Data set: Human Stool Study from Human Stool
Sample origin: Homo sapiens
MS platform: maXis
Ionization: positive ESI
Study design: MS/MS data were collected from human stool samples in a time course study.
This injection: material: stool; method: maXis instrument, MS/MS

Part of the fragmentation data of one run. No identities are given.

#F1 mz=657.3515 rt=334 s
| 133.0801 | 1000 |
| 155.0662 | 194 |
| 175.0872 | 150 |
| 177.1043 | 366 |
| 221.1269 | 217 |
| 227.1645 | 184 |
| 305.1448 | 157 |
| 393.1927 | 207 |
| 481.2443 | 384 |
| 498.2410 | 170 |
| 525.2622 | 216 |
| 569.2877 | 161 |
| 613.3133 | 195 |
| 614.3064 | 153 |

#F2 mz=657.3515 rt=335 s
| 131.0628 | 154 |
| 133.0801 | 1000 |
| 134.0831 | 235 |
| 137.0552 | 194 |
| 177.1044 | 416 |
| 199.0872 | 152 |
| 261.1193 | 148 |
| 349.1638 | 185 |
| 393.1895 | 150 |
| 437.2145 | 168 |
| 481.2384 | 252 |
| 525.2621 | 317 |
| 569.2885 | 343 |
| 613.3104 | 264 |

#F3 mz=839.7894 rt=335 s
| 131.0657 | 120 |
| 133.0802 | 1000 |
| 177.1037 | 566 |
| 221.1277 | 166 |
| 239.1367 | 102 |
| 283.1617 | 150 |
| 327.1831 | 170 |
| 371.2102 | 101 |
| 393.1892 | 120 |
| 415.2348 | 141 |
| 437.2140 | 175 |
| 459.2566 | 130 |
| 481.2406 | 138 |
| 525.2623 | 110 |

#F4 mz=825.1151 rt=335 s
| 131.0652 | 177 |
| 133.0804 | 1000 |
| 155.0646 | 117 |
| 175.0873 | 114 |
| 177.1039 | 662 |
| 221.1285 | 123 |
| 265.1533 | 109 |
| 283.1607 | 159 |
| 327.1880 | 137 |
| 349.1722 | 100 |
| 393.1892 | 103 |
| 481.2363 | 127 |
| 525.2679 | 142 |
| 569.2872 | 144 |

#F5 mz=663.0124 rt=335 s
| 133.0800 | 1000 |
| 177.1025 | 320 |
| 221.1267 | 420 |
| 261.1187 | 321 |
| 349.1685 | 545 |
| 393.1936 | 592 |
| 437.2180 | 851 |
| 481.2354 | 703 |
| 482.2386 | 324 |
| 525.2625 | 889 |
| 569.2883 | 821 |
| 570.2889 | 356 |
| 613.3089 | 640 |
| 657.3370 | 566 |

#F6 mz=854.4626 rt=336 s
| 131.0640 | 130 |
| 133.0799 | 1000 |
| 137.0533 | 104 |
| 175.0899 | 136 |
| 177.1037 | 541 |
| 221.1268 | 103 |
| 327.1857 | 145 |
| 349.1659 | 150 |
| 371.2080 | 114 |
| 393.1873 | 126 |
| 437.2147 | 97 |
| 459.2603 | 87 |
| 481.2359 | 128 |
| 525.2621 | 108 |

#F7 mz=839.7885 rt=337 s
| 113.0551 | 71 |
| 131.0629 | 90 |
| 133.0793 | 1000 |
| 134.0847 | 70 |
| 155.0621 | 85 |
| 175.0878 | 94 |
| 177.1026 | 461 |
| 221.1279 | 147 |
| 265.1543 | 70 |
| 283.1614 | 99 |
| 327.1818 | 96 |
| 349.1654 | 79 |
| 371.2084 | 127 |
| 569.2855 | 74 |

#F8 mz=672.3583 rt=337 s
| 111.0391 | 171 |
| 133.0795 | 1000 |
| 155.0627 | 225 |
| 177.1054 | 530 |
| 221.1249 | 244 |
| 349.1635 | 175 |
| 393.1911 | 218 |
| 437.2153 | 313 |
| 481.2378 | 309 |
| 482.2355 | 159 |
| 525.2625 | 299 |
| 569.2861 | 358 |
| 613.3098 | 225 |
| 657.3276 | 237 |

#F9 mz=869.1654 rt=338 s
| 133.0841 | 1000 |
| 134.0873 | 102 |
| 175.0920 | 130 |
| 177.1091 | 664 |
| 178.1128 | 110 |
| 221.1337 | 140 |
| 283.1715 | 119 |
| 327.1964 | 168 |
| 349.1772 | 113 |
| 371.2250 | 105 |
| 393.1996 | 102 |
| 481.2541 | 187 |
| 525.2739 | 155 |
| 657.3588 | 99 |

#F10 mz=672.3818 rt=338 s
| 133.0842 | 1000 |
| 175.0928 | 178 |
| 177.1086 | 252 |
| 233.0616 | 141 |
| 277.0889 | 144 |
| 305.1488 | 293 |
| 349.1758 | 190 |
| 393.2037 | 336 |
| 437.2290 | 337 |
| 481.2528 | 521 |
| 525.2743 | 523 |
| 569.3004 | 323 |
| 613.3301 | 151 |
| 614.3292 | 140 |

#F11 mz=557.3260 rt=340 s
| 102.0695 | 259 |
| 124.0817 | 222 |
| 133.0865 | 756 |
| 144.0794 | 174 |
| 146.0936 | 125 |
| 166.0924 | 129 |
| 168.1052 | 90 |
| 175.0992 | 110 |
| 177.1136 | 1000 |
| 305.1508 | 92 |
| 419.2209 | 114 |
| 481.2670 | 98 |
| 525.2854 | 102 |
| 555.3168 | 98 |

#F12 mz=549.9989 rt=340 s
| 102.0699 | 351 |
| 124.0815 | 290 |
| 133.0865 | 1000 |
| 146.0949 | 141 |
| 147.0442 | 95 |
| 155.1028 | 204 |
| 166.0897 | 122 |
| 177.1119 | 420 |
| 221.1397 | 119 |
| 235.1009 | 99 |
| 298.1700 | 146 |
| 437.2329 | 108 |
| 526.2764 | 100 |
| 547.3445 | 204 |

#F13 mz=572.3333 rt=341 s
| 102.0701 | 175 |
| 124.0814 | 154 |
| 133.0867 | 1000 |
| 144.0773 | 374 |
| 146.0947 | 306 |
| 155.0953 | 170 |
| 166.0884 | 471 |
| 175.0959 | 151 |
| 177.1104 | 658 |
| 180.1065 | 179 |
| 221.1386 | 197 |
| 233.0697 | 139 |
| 349.1802 | 141 |
| 481.2625 | 260 |

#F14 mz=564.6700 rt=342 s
| 102.0688 | 322 |
| 120.0799 | 120 |
| 124.0823 | 257 |
| 131.0710 | 102 |
| 133.0868 | 1000 |
| 134.0910 | 79 |
| 144.0801 | 162 |
| 146.0958 | 277 |
| 155.0993 | 209 |
| 177.1128 | 283 |
| 201.1235 | 113 |
| 221.1411 | 130 |
| 315.1707 | 91 |
| 525.2936 | 83 |

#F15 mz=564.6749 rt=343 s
| 102.0676 | 566 |
| 124.0804 | 517 |
| 133.0868 | 925 |
| 155.0964 | 542 |
| 159.0939 | 269 |
| 175.0966 | 254 |
| 177.1127 | 1000 |
| 180.1019 | 284 |
| 221.1405 | 250 |
| 315.1678 | 274 |
| 422.2429 | 419 |
| 441.2677 | 242 |
| 481.2626 | 258 |
| 525.2850 | 316 |

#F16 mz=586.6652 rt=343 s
| 102.0684 | 263 |
| 124.0819 | 166 |
| 133.0859 | 1000 |
| 144.0784 | 459 |
| 155.0962 | 171 |
| 166.0901 | 254 |
| 177.1122 | 733 |
| 210.1137 | 256 |
| 404.1960 | 184 |
| 462.2006 | 224 |
| 463.2125 | 174 |
| 464.2187 | 427 |
| 584.9983 | 177 |
| 586.6579 | 170 |

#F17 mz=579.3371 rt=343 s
| 102.0686 | 427 |
| 111.0746 | 85 |
| 124.0814 | 309 |
| 133.0859 | 1000 |
| 144.0769 | 129 |
| 146.0933 | 258 |
| 155.0961 | 210 |
| 168.1014 | 110 |
| 177.1110 | 388 |
| 188.1020 | 88 |
| 210.1133 | 97 |
| 221.1375 | 155 |
| 265.1616 | 77 |
| 437.2379 | 108 |

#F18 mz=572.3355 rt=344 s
| 102.0653 | 399 |
| 120.0792 | 241 |
| 124.0827 | 276 |
| 133.0877 | 1000 |
| 134.0876 | 230 |
| 144.0740 | 331 |
| 161.0649 | 274 |
| 165.0541 | 228 |
| 166.0902 | 302 |
| 177.1118 | 640 |
| 210.1158 | 247 |
| 349.1917 | 241 |
| 375.1950 | 239 |
| 525.2949 | 276 |

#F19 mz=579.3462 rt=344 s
| 102.0683 | 236 |
| 124.0810 | 234 |
| 131.0669 | 96 |
| 133.0856 | 1000 |
| 137.0667 | 100 |
| 144.0795 | 221 |
| 146.0927 | 207 |
| 155.0998 | 188 |
| 166.0866 | 115 |
| 174.0702 | 114 |
| 177.1122 | 452 |
| 210.1129 | 153 |
| 221.1389 | 221 |
| 481.2531 | 118 |

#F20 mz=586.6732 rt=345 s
| 102.0690 | 281 |
| 124.0816 | 328 |
| 133.0854 | 1000 |
| 144.0764 | 594 |
| 146.0915 | 375 |
| 155.0945 | 252 |
| 177.1101 | 809 |
| 188.1034 | 190 |
| 221.1384 | 249 |
| 297.1231 | 323 |
| 437.2298 | 172 |
| 463.2074 | 204 |
| 464.2144 | 576 |
| 482.2527 | 214 |

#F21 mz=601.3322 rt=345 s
| 120.0790 | 216 |
| 124.0800 | 342 |
| 133.0866 | 1000 |
| 144.0776 | 574 |
| 166.0887 | 263 |
| 177.1126 | 838 |
| 188.1022 | 403 |
| 210.1178 | 368 |
| 277.0953 | 217 |
| 481.2571 | 236 |
| 525.2773 | 234 |
| 599.3286 | 422 |
| 599.6639 | 452 |
| 601.3304 | 996 |

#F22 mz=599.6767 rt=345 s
| 102.0679 | 235 |
| 124.0802 | 405 |
| 133.0859 | 1000 |
| 144.0764 | 504 |
| 146.0940 | 251 |
| 155.0979 | 124 |
| 166.0886 | 377 |
| 177.1115 | 815 |
| 188.1019 | 215 |
| 221.1345 | 232 |
| 349.1765 | 159 |
| 470.2524 | 152 |
| 471.2631 | 157 |
| 472.2659 | 119 |

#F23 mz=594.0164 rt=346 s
| 102.0664 | 435 |
| 124.0787 | 347 |
| 133.0850 | 1000 |
| 146.0908 | 190 |
| 166.0880 | 280 |
| 177.1092 | 544 |
| 221.1367 | 192 |
| 299.1714 | 379 |
| 300.1797 | 691 |
| 345.1767 | 745 |
| 346.1759 | 211 |
| 425.2624 | 237 |
| 470.2570 | 860 |
| 471.2606 | 197 |

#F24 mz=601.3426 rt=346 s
| 102.0660 | 349 |
| 124.0809 | 162 |
| 131.0703 | 134 |
| 133.0844 | 1000 |
| 144.0764 | 250 |
| 146.0917 | 222 |
| 155.0983 | 187 |
| 166.0868 | 296 |
| 177.1096 | 505 |
| 221.1336 | 302 |
| 393.2045 | 124 |
| 481.2557 | 228 |
| 569.3067 | 176 |
| 599.3161 | 120 |

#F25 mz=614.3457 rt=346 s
| 102.0699 | 201 |
| 124.0785 | 207 |
| 133.0840 | 1000 |
| 144.0749 | 493 |
| 155.0970 | 173 |
| 166.0883 | 508 |
| 168.1051 | 173 |
| 177.1107 | 688 |
| 188.1006 | 180 |
| 210.1133 | 183 |
| 221.1334 | 184 |
| 319.1593 | 204 |
| 437.2166 | 224 |
| 469.2458 | 175 |

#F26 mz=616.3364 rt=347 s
| 102.0667 | 445 |
| 124.0807 | 302 |
| 133.0846 | 818 |
| 144.0762 | 550 |
| 146.0928 | 423 |
| 166.0876 | 200 |
| 175.0955 | 143 |
| 177.1091 | 1000 |
| 188.0993 | 138 |
| 221.1349 | 220 |
| 393.2111 | 156 |
| 525.2794 | 138 |
| 614.3282 | 277 |
| 616.3313 | 361 |

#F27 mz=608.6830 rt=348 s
| 102.0658 | 539 |
| 124.0785 | 519 |
| 131.0666 | 170 |
| 133.0827 | 1000 |
| 134.0876 | 145 |
| 144.0713 | 156 |
| 146.0895 | 269 |
| 155.0937 | 205 |
| 177.1086 | 646 |
| 180.0954 | 316 |
| 221.1330 | 142 |
| 303.1623 | 176 |
| 317.1392 | 441 |
| 318.1394 | 130 |

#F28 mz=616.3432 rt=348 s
| 102.0649 | 401 |
| 124.0788 | 398 |
| 133.0832 | 985 |
| 144.0730 | 525 |
| 166.0857 | 279 |
| 168.1036 | 164 |
| 177.1057 | 1000 |
| 188.1019 | 138 |
| 199.0847 | 151 |
| 221.1305 | 308 |
| 277.0861 | 157 |
| 437.2277 | 151 |
| 525.2761 | 145 |
| 614.3185 | 157 |

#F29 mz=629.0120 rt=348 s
| 133.0832 | 1000 |
| 136.0727 | 272 |
| 144.0737 | 721 |
| 146.0897 | 312 |
| 164.0682 | 212 |
| 166.0845 | 537 |
| 177.1067 | 733 |
| 188.0993 | 370 |
| 221.1327 | 459 |
| 232.1214 | 358 |
| 283.1643 | 176 |
| 303.1619 | 493 |
| 481.2640 | 199 |
| 613.3126 | 208 |

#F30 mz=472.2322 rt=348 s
| 102.0672 | 334 |
| 126.0870 | 289 |
| 133.0820 | 360 |
| 177.1056 | 439 |
| 180.0929 | 316 |
| 233.0608 | 295 |
| 287.1310 | 929 |
| 288.1345 | 289 |
| 330.1429 | 336 |
| 331.1281 | 284 |
| 345.1317 | 334 |
| 347.1492 | 1000 |
| 412.2118 | 526 |
| 472.2296 | 742 |

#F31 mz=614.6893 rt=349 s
| 102.0650 | 189 |
| 124.0772 | 198 |
| 131.0660 | 244 |
| 133.0818 | 1000 |
| 134.0861 | 173 |
| 144.0742 | 734 |
| 146.0909 | 356 |
| 167.0851 | 157 |
| 177.1080 | 570 |
| 188.0995 | 267 |
| 221.1315 | 177 |
| 287.1369 | 164 |
| 525.2730 | 170 |
| 569.2945 | 213 |

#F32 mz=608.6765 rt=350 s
| 102.0634 | 310 |
| 124.0749 | 429 |
| 133.0811 | 1000 |
| 177.1049 | 195 |
| 180.0947 | 444 |
| 181.1019 | 260 |
| 301.1407 | 182 |
| 303.1583 | 239 |
| 317.1400 | 583 |
| 319.1519 | 204 |
| 357.1624 | 208 |
| 358.1734 | 195 |
| 468.2305 | 201 |
| 486.2383 | 203 |

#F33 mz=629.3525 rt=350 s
| 102.0639 | 264 |
| 126.0877 | 126 |
| 133.0814 | 1000 |
| 144.0708 | 661 |
| 146.0889 | 207 |
| 155.0933 | 165 |
| 166.0818 | 281 |
| 168.0955 | 138 |
| 177.1041 | 620 |
| 180.0929 | 162 |
| 183.1428 | 149 |
| 184.0864 | 189 |
| 221.1296 | 213 |
| 303.1567 | 393 |

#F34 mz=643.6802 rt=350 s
| 124.0769 | 292 |
| 133.0819 | 1000 |
| 134.0883 | 271 |
| 144.0715 | 810 |
| 146.0878 | 295 |
| 166.0846 | 768 |
| 175.0890 | 279 |
| 177.1055 | 747 |
| 188.0945 | 473 |
| 190.1110 | 292 |
| 210.1040 | 522 |
| 221.1294 | 288 |
| 232.1186 | 324 |
| 335.1801 | 463 |

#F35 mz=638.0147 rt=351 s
| 102.0626 | 347 |
| 117.0858 | 97 |
| 124.0751 | 225 |
| 131.0625 | 70 |
| 133.0797 | 1000 |
| 134.0848 | 124 |
| 144.0711 | 178 |
| 146.0836 | 204 |
| 155.0910 | 183 |
| 168.0953 | 83 |
| 177.1022 | 482 |
| 177.1359 | 74 |
| 199.1162 | 85 |
| 221.1250 | 93 |

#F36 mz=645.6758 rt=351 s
| 102.0629 | 286 |
| 124.0733 | 182 |
| 133.0798 | 1000 |
| 144.0689 | 513 |
| 146.0851 | 301 |
| 155.0902 | 203 |
| 166.0807 | 279 |
| 177.1036 | 676 |
| 188.0933 | 150 |
| 210.1057 | 289 |
| 221.1293 | 291 |
| 303.1489 | 136 |
| 437.2096 | 141 |
| 643.6532 | 157 |

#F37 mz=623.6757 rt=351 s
| 124.0734 | 157 |
| 133.0792 | 507 |
| 144.0680 | 116 |
| 155.0919 | 119 |
| 168.0993 | 104 |
| 177.1012 | 331 |
| 182.0748 | 91 |
| 437.2144 | 95 |
| 468.2231 | 260 |
| 475.9625 | 116 |
| 477.9598 | 105 |
| 539.9824 | 233 |
| 593.2941 | 137 |
| 621.9966 | 1000 |

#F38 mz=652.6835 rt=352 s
| 102.0622 | 456 |
| 113.0552 | 156 |
| 124.0730 | 564 |
| 133.0786 | 1000 |
| 144.0691 | 317 |
| 146.0859 | 201 |
| 155.0907 | 458 |
| 166.0800 | 179 |
| 177.1015 | 789 |
| 221.1222 | 266 |
| 232.1153 | 150 |
| 254.1291 | 160 |
| 265.1480 | 120 |
| 331.1512 | 182 |

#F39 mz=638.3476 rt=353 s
| 102.0619 | 284 |
| 113.0536 | 152 |
| 124.0754 | 175 |
| 133.0781 | 1000 |
| 134.0827 | 149 |
| 146.0901 | 158 |
| 155.0911 | 139 |
| 168.0990 | 143 |
| 177.1021 | 534 |
| 179.1161 | 125 |
| 221.1252 | 127 |
| 232.1179 | 169 |
| 293.1625 | 103 |
| 525.2614 | 104 |

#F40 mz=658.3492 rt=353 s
| 102.0638 | 414 |
| 124.0741 | 415 |
| 133.0788 | 805 |
| 144.0689 | 340 |
| 146.0854 | 218 |
| 155.0886 | 453 |
| 166.0802 | 663 |
| 177.1029 | 1000 |
| 182.0462 | 145 |
| 210.1056 | 259 |
| 219.1106 | 162 |
| 221.1248 | 285 |
| 232.1137 | 347 |
| 481.2466 | 157 |

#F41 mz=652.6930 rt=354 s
| 102.0628 | 652 |
| 124.0735 | 407 |
| 133.0784 | 1000 |
| 134.0837 | 136 |
| 144.0700 | 178 |
| 146.0849 | 254 |
| 155.0906 | 251 |
| 166.0846 | 193 |
| 177.1016 | 539 |
| 178.1084 | 128 |
| 188.0924 | 156 |
| 288.1182 | 127 |
| 331.1541 | 204 |
| 437.2105 | 122 |

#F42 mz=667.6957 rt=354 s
| 102.0632 | 423 |
| 124.0740 | 352 |
| 133.0795 | 1000 |
| 144.0715 | 227 |
| 146.0856 | 361 |
| 155.0890 | 240 |
| 166.0804 | 240 |
| 175.0863 | 232 |
| 177.1024 | 958 |
| 188.0901 | 160 |
| 199.1164 | 146 |
| 210.1060 | 142 |
| 221.1255 | 196 |
| 613.3163 | 136 |

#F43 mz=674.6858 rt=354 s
| 102.0640 | 246 |
| 124.0746 | 286 |
| 131.0594 | 119 |
| 133.0786 | 1000 |
| 144.0690 | 400 |
| 146.0840 | 168 |
| 166.0819 | 317 |
| 168.0923 | 121 |
| 175.0866 | 124 |
| 177.1021 | 463 |
| 188.0930 | 119 |
| 210.1024 | 224 |
| 221.1248 | 224 |
| 265.1541 | 148 |

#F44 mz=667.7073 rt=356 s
| 102.0647 | 556 |
| 124.0758 | 272 |
| 131.0611 | 119 |
| 133.0811 | 1000 |
| 134.0876 | 131 |
| 144.0721 | 108 |
| 146.0866 | 277 |
| 155.0912 | 165 |
| 166.0838 | 194 |
| 177.1049 | 510 |
| 221.1280 | 281 |
| 277.0773 | 104 |
| 393.1963 | 100 |
| 481.2263 | 110 |

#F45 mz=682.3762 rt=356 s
| 102.0641 | 375 |
| 124.0755 | 252 |
| 126.0855 | 69 |
| 133.0813 | 1000 |
| 134.0840 | 85 |
| 136.0717 | 71 |
| 144.0703 | 143 |
| 146.0868 | 228 |
| 155.0942 | 153 |
| 166.0843 | 102 |
| 168.1000 | 98 |
| 177.1040 | 455 |
| 210.1049 | 73 |
| 221.1304 | 135 |

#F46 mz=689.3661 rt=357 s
| 102.0649 | 318 |
| 124.0776 | 305 |
| 133.0803 | 1000 |
| 144.0712 | 292 |
| 146.0883 | 275 |
| 155.0945 | 233 |
| 166.0829 | 218 |
| 177.1048 | 362 |
| 188.0971 | 183 |
| 221.1262 | 282 |
| 283.1627 | 141 |
| 331.1587 | 138 |
| 393.1968 | 144 |
| 687.3461 | 148 |

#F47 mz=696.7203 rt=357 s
| 102.0647 | 438 |
| 124.0766 | 361 |
| 133.0816 | 1000 |
| 144.0714 | 367 |
| 146.0899 | 231 |
| 155.0944 | 238 |
| 166.0824 | 404 |
| 168.0995 | 140 |
| 175.0895 | 112 |
| 177.1039 | 628 |
| 180.0994 | 115 |
| 188.0949 | 299 |
| 221.1322 | 226 |
| 254.1243 | 115 |

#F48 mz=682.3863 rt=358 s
| 102.0654 | 392 |
| 124.0766 | 381 |
| 129.0992 | 227 |
| 133.0816 | 1000 |
| 137.0507 | 131 |
| 144.0713 | 254 |
| 146.0921 | 158 |
| 155.0951 | 269 |
| 177.1072 | 319 |
| 199.1209 | 140 |
| 210.1096 | 149 |
| 221.1300 | 196 |
| 265.1605 | 140 |
| 295.1252 | 142 |

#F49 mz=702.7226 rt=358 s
| 102.0656 | 109 |
| 124.0764 | 244 |
| 131.0687 | 127 |
| 133.0816 | 1000 |
| 136.0721 | 107 |
| 144.0735 | 239 |
| 146.0878 | 176 |
| 166.0852 | 265 |
| 168.1012 | 88 |
| 177.1053 | 527 |
| 188.0974 | 178 |
| 210.1080 | 113 |
| 221.1301 | 158 |
| 265.1560 | 100 |

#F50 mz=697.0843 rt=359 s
| 102.0677 | 444 |
| 115.0786 | 133 |
| 124.0811 | 233 |
| 133.0857 | 1000 |
| 134.0914 | 206 |
| 144.0754 | 128 |
| 146.0928 | 176 |
| 155.1002 | 241 |
| 166.0910 | 199 |
| 168.1037 | 144 |
| 177.1107 | 959 |
| 199.1291 | 109 |
| 221.1391 | 137 |
| 229.1521 | 172 |

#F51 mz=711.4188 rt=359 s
| 102.0685 | 328 |
| 124.0798 | 273 |
| 133.0859 | 1000 |
| 134.0925 | 135 |
| 144.0753 | 171 |
| 146.0946 | 178 |
| 155.0989 | 261 |
| 166.0898 | 151 |
| 177.1106 | 521 |
| 188.1024 | 119 |
| 210.1146 | 133 |
| 221.1386 | 139 |
| 265.1651 | 108 |
| 585.3121 | 94 |

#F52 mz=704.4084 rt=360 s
| 102.0685 | 234 |
| 124.0806 | 159 |
| 130.0648 | 148 |
| 133.0856 | 1000 |
| 144.0775 | 275 |
| 146.0914 | 342 |
| 166.0909 | 573 |
| 175.0986 | 190 |
| 177.1129 | 444 |
| 185.1291 | 135 |
| 188.1032 | 253 |
| 221.1344 | 162 |
| 353.1664 | 155 |
| 617.2037 | 159 |

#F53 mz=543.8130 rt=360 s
| 102.0677 | 448 |
| 124.0799 | 496 |
| 133.0865 | 1000 |
| 134.0905 | 156 |
| 144.0766 | 574 |
| 146.0930 | 289 |
| 152.0592 | 162 |
| 155.0991 | 154 |
| 166.0900 | 267 |
| 168.1024 | 149 |
| 174.0709 | 172 |
| 177.1114 | 661 |
| 196.0834 | 129 |
| 393.2125 | 130 |

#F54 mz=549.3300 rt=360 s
| 102.0683 | 458 |
| 124.0805 | 287 |
| 133.0857 | 881 |
| 137.0595 | 160 |
| 144.0755 | 382 |
| 146.0935 | 286 |
| 166.0889 | 219 |
| 177.1111 | 449 |
| 299.1738 | 577 |
| 300.1800 | 1000 |
| 301.1854 | 369 |
| 393.2081 | 142 |
| 424.2591 | 161 |
| 425.2658 | 272 |

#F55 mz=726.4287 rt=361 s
| 102.0692 | 460 |
| 124.0807 | 185 |
| 133.0856 | 1000 |
| 144.0782 | 165 |
| 146.0932 | 309 |
| 155.0987 | 164 |
| 160.0480 | 97 |
| 166.0878 | 199 |
| 168.1089 | 150 |
| 177.1122 | 483 |
| 210.1166 | 123 |
| 221.1362 | 157 |
| 265.1610 | 170 |
| 595.3503 | 133 |

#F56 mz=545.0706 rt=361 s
| 102.0674 | 655 |
| 117.0901 | 102 |
| 124.0805 | 428 |
| 133.0866 | 1000 |
| 134.0890 | 142 |
| 144.0752 | 158 |
| 146.0920 | 232 |
| 155.0998 | 218 |
| 166.0902 | 109 |
| 175.0932 | 116 |
| 177.1114 | 553 |
| 188.1005 | 111 |
| 299.1729 | 254 |
| 300.1807 | 330 |

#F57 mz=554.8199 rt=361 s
| 102.0678 | 510 |
| 124.0809 | 457 |
| 133.0861 | 1000 |
| 137.0618 | 85 |
| 144.0757 | 295 |
| 146.0932 | 240 |
| 155.1000 | 102 |
| 166.0887 | 227 |
| 168.1040 | 105 |
| 177.1111 | 684 |
| 178.1160 | 98 |
| 188.1019 | 110 |
| 190.1197 | 81 |
| 196.0865 | 86 |

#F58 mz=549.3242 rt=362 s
| 102.0645 | 40 |
| 133.0823 | 68 |
| 144.0745 | 25 |
| 166.0837 | 23 |
| 177.1074 | 35 |
| 299.1657 | 486 |
| 300.1728 | 1000 |
| 301.1778 | 252 |
| 302.1798 | 32 |
| 424.2453 | 203 |
| 425.2524 | 246 |
| 426.2573 | 123 |
| 427.2617 | 28 |
| 549.3240 | 286 |

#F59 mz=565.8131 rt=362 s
| 102.0658 | 365 |
| 124.0781 | 269 |
| 133.0815 | 1000 |
| 144.0723 | 337 |
| 146.0903 | 253 |
| 155.0941 | 116 |
| 166.0835 | 197 |
| 168.0990 | 117 |
| 175.0909 | 105 |
| 177.1063 | 463 |
| 196.0840 | 84 |
| 221.1308 | 125 |
| 240.1013 | 103 |
| 481.2401 | 88 |

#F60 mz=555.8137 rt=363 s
| 102.0643 | 521 |
| 111.0707 | 96 |
| 124.0764 | 398 |
| 131.0674 | 93 |
| 133.0821 | 1000 |
| 144.0730 | 122 |
| 146.0878 | 210 |
| 155.0945 | 213 |
| 175.0890 | 94 |
| 177.1060 | 539 |
| 199.1197 | 85 |
| 221.1322 | 110 |
| 262.1151 | 92 |
| 437.2203 | 93 |

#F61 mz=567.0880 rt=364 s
| 102.0673 | 502 |
| 111.0750 | 65 |
| 124.0806 | 396 |
| 133.0857 | 1000 |
| 134.0894 | 80 |
| 137.0616 | 69 |
| 144.0753 | 103 |
| 146.0928 | 179 |
| 155.0988 | 128 |
| 166.0905 | 78 |
| 177.1130 | 486 |
| 188.1028 | 66 |
| 219.1213 | 87 |
| 221.1353 | 68 |

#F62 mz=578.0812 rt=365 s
| 102.0677 | 454 |
| 111.0747 | 87 |
| 124.0812 | 288 |
| 133.0859 | 1000 |
| 144.0764 | 166 |
| 146.0932 | 276 |
| 155.0978 | 227 |
| 166.0885 | 163 |
| 168.1046 | 91 |
| 177.1116 | 497 |
| 221.1380 | 130 |
| 329.1832 | 116 |
| 422.2415 | 182 |
| 423.2480 | 82 |

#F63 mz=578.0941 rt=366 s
| 102.0675 | 409 |
| 124.0800 | 329 |
| 133.0855 | 1000 |
| 134.0884 | 85 |
| 146.0950 | 238 |
| 155.0998 | 108 |
| 166.0890 | 190 |
| 168.1081 | 118 |
| 175.0920 | 90 |
| 177.1117 | 595 |
| 329.1837 | 107 |
| 330.1837 | 84 |
| 422.2388 | 174 |
| 423.2455 | 141 |

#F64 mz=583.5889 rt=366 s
| 102.0674 | 601 |
| 124.0811 | 388 |
| 133.0856 | 1000 |
| 144.0767 | 328 |
| 146.0921 | 380 |
| 152.0581 | 132 |
| 155.0949 | 251 |
| 166.0906 | 386 |
| 168.1065 | 159 |
| 177.1119 | 628 |
| 188.1027 | 221 |
| 201.1198 | 144 |
| 265.1638 | 134 |
| 437.2284 | 170 |

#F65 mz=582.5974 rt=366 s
| 102.0669 | 484 |
| 124.0804 | 396 |
| 133.0852 | 1000 |
| 134.0883 | 190 |
| 144.0763 | 285 |
| 146.0929 | 359 |
| 166.0876 | 237 |
| 168.1039 | 223 |
| 175.0926 | 154 |
| 177.1104 | 651 |
| 178.1136 | 137 |
| 221.1390 | 248 |
| 393.2011 | 136 |
| 422.2410 | 145 |

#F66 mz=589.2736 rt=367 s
| 102.0645 | 225 |
| 124.0749 | 241 |
| 133.0800 | 829 |
| 144.0680 | 118 |
| 146.0876 | 177 |
| 177.1022 | 349 |
| 297.1086 | 257 |
| 299.1222 | 263 |
| 348.1897 | 160 |
| 464.1944 | 1000 |
| 465.2010 | 608 |
| 466.2085 | 833 |
| 467.2106 | 220 |
| 589.2743 | 306 |

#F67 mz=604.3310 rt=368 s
| 102.0638 | 399 |
| 124.0742 | 487 |
| 133.0795 | 1000 |
| 134.0821 | 102 |
| 144.0699 | 588 |
| 146.0866 | 339 |
| 155.0927 | 211 |
| 166.0819 | 284 |
| 168.0956 | 119 |
| 177.1031 | 734 |
| 178.1094 | 136 |
| 188.0927 | 144 |
| 210.1015 | 102 |
| 221.1257 | 149 |

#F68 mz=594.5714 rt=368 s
| 102.0630 | 437 |
| 124.0760 | 316 |
| 133.0800 | 1000 |
| 144.0695 | 462 |
| 146.0867 | 358 |
| 177.1032 | 536 |
| 221.1244 | 219 |
| 299.1265 | 329 |
| 345.1572 | 289 |
| 466.2071 | 863 |
| 467.2134 | 449 |
| 468.2210 | 246 |
| 470.2404 | 361 |
| 591.2895 | 220 |

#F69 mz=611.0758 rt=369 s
| 102.0613 | 539 |
| 111.0665 | 78 |
| 117.0830 | 68 |
| 124.0722 | 332 |
| 133.0779 | 1000 |
| 144.0670 | 160 |
| 146.0849 | 218 |
| 155.0892 | 212 |
| 166.0767 | 86 |
| 168.0960 | 76 |
| 177.1013 | 503 |
| 180.0892 | 289 |
| 188.0925 | 65 |
| 221.1234 | 103 |

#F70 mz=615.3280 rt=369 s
| 102.0625 | 298 |
| 124.0731 | 320 |
| 133.0777 | 1000 |
| 144.0672 | 279 |
| 146.0846 | 307 |
| 155.0883 | 152 |
| 166.0780 | 190 |
| 168.0966 | 138 |
| 177.1008 | 620 |
| 180.0898 | 412 |
| 188.0919 | 142 |
| 221.1227 | 101 |
| 393.1840 | 96 |
| 437.2031 | 88 |

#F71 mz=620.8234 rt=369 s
| 102.0616 | 477 |
| 111.0663 | 80 |
| 124.0731 | 454 |
| 133.0781 | 1000 |
| 134.0812 | 91 |
| 144.0672 | 245 |
| 146.0839 | 298 |
| 155.0898 | 212 |
| 166.0788 | 179 |
| 168.0962 | 95 |
| 177.1009 | 762 |
| 178.1024 | 75 |
| 188.0900 | 88 |
| 221.1230 | 136 |

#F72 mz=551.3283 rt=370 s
| 136.1052 | 41 |
| 233.0541 | 41 |
| 299.1591 | 253 |
| 300.1666 | 571 |
| 301.1733 | 685 |
| 302.1748 | 175 |
| 303.1726 | 40 |
| 424.2356 | 48 |
| 425.2428 | 93 |
| 426.2514 | 1000 |
| 427.2543 | 286 |
| 428.2545 | 58 |
| 549.3130 | 127 |
| 551.3287 | 559 |

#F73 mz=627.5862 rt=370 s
| 102.0631 | 472 |
| 124.0744 | 297 |
| 133.0788 | 1000 |
| 137.0554 | 88 |
| 144.0697 | 365 |
| 146.0863 | 225 |
| 155.0905 | 119 |
| 166.0803 | 296 |
| 177.1020 | 538 |
| 188.0926 | 106 |
| 190.1097 | 84 |
| 199.1158 | 106 |
| 221.1241 | 180 |
| 349.1656 | 84 |

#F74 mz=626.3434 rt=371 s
| 102.0635 | 403 |
| 124.0742 | 383 |
| 131.0635 | 143 |
| 133.0796 | 1000 |
| 134.0811 | 95 |
| 144.0697 | 423 |
| 146.0861 | 184 |
| 155.0899 | 137 |
| 166.0804 | 292 |
| 168.0974 | 135 |
| 177.1022 | 699 |
| 188.0924 | 164 |
| 210.1054 | 123 |
| 221.1254 | 162 |

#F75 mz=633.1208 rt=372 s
| 102.0672 | 529 |
| 111.0705 | 68 |
| 124.0781 | 342 |
| 133.0845 | 1000 |
| 134.0887 | 73 |
| 144.0757 | 133 |
| 146.0914 | 251 |
| 155.0959 | 142 |
| 166.0885 | 116 |
| 175.0919 | 94 |
| 177.1087 | 515 |
| 178.1130 | 82 |
| 188.0999 | 58 |
| 221.1338 | 82 |

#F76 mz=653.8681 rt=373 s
| 102.0673 | 393 |
| 124.0785 | 410 |
| 131.0666 | 91 |
| 133.0845 | 1000 |
| 144.0744 | 300 |
| 146.0922 | 276 |
| 155.0968 | 171 |
| 166.0871 | 285 |
| 168.1049 | 93 |
| 177.1094 | 612 |
| 188.0992 | 160 |
| 199.1236 | 108 |
| 210.1113 | 70 |
| 221.1332 | 152 |

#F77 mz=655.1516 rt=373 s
| 102.0699 | 463 |
| 124.0832 | 414 |
| 131.0715 | 99 |
| 133.0882 | 1000 |
| 134.0905 | 73 |
| 144.0799 | 149 |
| 146.0962 | 212 |
| 155.1010 | 211 |
| 166.0914 | 139 |
| 168.1080 | 119 |
| 175.0974 | 74 |
| 177.1149 | 494 |
| 188.1055 | 81 |
| 221.1397 | 99 |

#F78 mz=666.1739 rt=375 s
| 102.0722 | 552 |
| 124.0854 | 435 |
| 133.0910 | 1000 |
| 134.0950 | 76 |
| 144.0811 | 203 |
| 146.0993 | 271 |
| 155.1044 | 216 |
| 166.0965 | 122 |
| 168.1125 | 83 |
| 175.1001 | 87 |
| 177.1184 | 552 |
| 188.1086 | 99 |
| 199.1319 | 75 |
| 221.1459 | 128 |

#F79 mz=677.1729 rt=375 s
| 102.0720 | 449 |
| 117.0958 | 76 |
| 124.0854 | 324 |
| 131.0746 | 63 |
| 133.0912 | 1000 |
| 144.0810 | 197 |
| 146.0984 | 274 |
| 155.1045 | 194 |
| 166.0947 | 131 |
| 168.1127 | 110 |
| 177.1182 | 594 |
| 188.1090 | 95 |
| 210.1225 | 73 |
| 221.1457 | 124 |

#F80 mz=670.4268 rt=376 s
| 102.0716 | 301 |
| 111.0799 | 80 |
| 124.0860 | 332 |
| 131.0753 | 67 |
| 133.0907 | 1000 |
| 144.0828 | 274 |
| 146.0988 | 223 |
| 155.1040 | 114 |
| 166.0960 | 269 |
| 168.1123 | 116 |
| 177.1181 | 543 |
| 188.1097 | 100 |
| 210.1238 | 69 |
| 221.1459 | 160 |

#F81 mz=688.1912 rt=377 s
| 102.0729 | 384 |
| 124.0866 | 354 |
| 131.0743 | 63 |
| 133.0919 | 1000 |
| 134.0956 | 66 |
| 144.0838 | 131 |
| 146.1001 | 266 |
| 155.1052 | 169 |
| 166.0965 | 102 |
| 168.1136 | 98 |
| 177.1197 | 471 |
| 188.1115 | 72 |
| 199.1323 | 60 |
| 221.1476 | 124 |

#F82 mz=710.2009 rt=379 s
| 102.0733 | 474 |
| 117.0968 | 81 |
| 124.0868 | 450 |
| 133.0923 | 1000 |
| 144.0827 | 154 |
| 146.1004 | 371 |
| 155.1065 | 219 |
| 166.0975 | 142 |
| 168.1134 | 118 |
| 175.1037 | 87 |
| 177.1203 | 588 |
| 188.1105 | 91 |
| 199.1339 | 92 |
| 221.1479 | 159 |

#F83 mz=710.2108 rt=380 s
| 102.0735 | 372 |
| 117.0965 | 106 |
| 124.0869 | 425 |
| 133.0929 | 1000 |
| 134.0953 | 62 |
| 144.0836 | 98 |
| 146.1010 | 316 |
| 155.1065 | 193 |
| 166.0974 | 113 |
| 168.1152 | 132 |
| 175.1045 | 62 |
| 177.1210 | 561 |
| 188.1118 | 111 |
| 221.1484 | 131 |

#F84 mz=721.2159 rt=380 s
| 102.0734 | 381 |
| 124.0869 | 378 |
| 131.0758 | 75 |
| 133.0928 | 1000 |
| 134.0968 | 95 |
| 144.0838 | 141 |
| 146.1012 | 249 |
| 155.1067 | 181 |
| 166.0986 | 108 |
| 168.1147 | 82 |
| 175.1046 | 81 |
| 177.1206 | 540 |
| 188.1123 | 69 |
| 221.1485 | 117 |

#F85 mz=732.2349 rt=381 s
| 102.0750 | 456 |
| 117.0989 | 69 |
| 124.0890 | 399 |
| 131.0783 | 77 |
| 133.0949 | 1000 |
| 144.0857 | 109 |
| 146.1027 | 345 |
| 155.1084 | 189 |
| 166.0998 | 108 |
| 168.1165 | 89 |
| 175.1062 | 76 |
| 177.1233 | 654 |
| 199.1364 | 87 |
| 221.1516 | 154 |

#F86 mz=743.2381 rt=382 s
| 102.0750 | 399 |
| 117.0988 | 83 |
| 124.0887 | 377 |
| 133.0948 | 1000 |
| 134.0970 | 73 |
| 144.0867 | 134 |
| 146.1030 | 323 |
| 155.1081 | 176 |
| 166.1003 | 136 |
| 168.1165 | 106 |
| 175.1064 | 74 |
| 177.1228 | 554 |
| 188.1144 | 73 |
| 221.1509 | 126 |

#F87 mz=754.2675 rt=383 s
| 102.0773 | 412 |
| 124.0917 | 478 |
| 131.0807 | 75 |
| 133.0979 | 1000 |
| 134.1003 | 78 |
| 144.0894 | 86 |
| 146.1065 | 339 |
| 155.1128 | 189 |
| 166.1038 | 102 |
| 168.1197 | 107 |
| 175.1096 | 78 |
| 177.1270 | 584 |
| 188.1173 | 84 |
| 221.1564 | 107 |

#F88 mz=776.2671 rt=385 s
| 102.0752 | 384 |
| 117.0999 | 83 |
| 124.0894 | 398 |
| 131.0788 | 72 |
| 133.0954 | 1000 |
| 144.0874 | 114 |
| 146.1036 | 322 |
| 155.1090 | 270 |
| 166.1014 | 87 |
| 168.1183 | 111 |
| 175.1072 | 89 |
| 177.1240 | 620 |
| 199.1379 | 75 |
| 221.1524 | 144 |

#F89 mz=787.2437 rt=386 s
| 102.0713 | 499 |
| 117.0946 | 89 |
| 124.0844 | 457 |
| 131.0728 | 95 |
| 133.0899 | 1000 |
| 144.0802 | 106 |
| 146.0976 | 328 |
| 155.1026 | 179 |
| 166.0929 | 98 |
| 168.1105 | 138 |
| 175.1004 | 73 |
| 177.1166 | 617 |
| 199.1288 | 97 |
| 221.1440 | 170 |

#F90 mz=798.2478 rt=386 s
| 102.0711 | 353 |
| 117.0948 | 72 |
| 124.0843 | 398 |
| 133.0898 | 1000 |
| 134.0929 | 68 |
| 144.0811 | 90 |
| 146.0974 | 320 |
| 155.1033 | 205 |
| 166.0938 | 99 |
| 168.1112 | 110 |
| 175.0999 | 73 |
| 177.1167 | 638 |
| 199.1295 | 68 |
| 221.1435 | 137 |

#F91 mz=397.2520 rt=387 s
| 98.0986 | 765 |
| 134.0641 | 765 |
| 139.0722 | 729 |
| 153.0766 | 753 |
| 155.1024 | 741 |
| 168.1006 | 729 |
| 172.0929 | 894 |
| 239.0855 | 918 |
| 266.1644 | 753 |
| 270.2202 | 741 |
| 318.0833 | 765 |
| 351.1213 | 811 |
| 395.1643 | 776 |
| 395.3017 | 1000 |
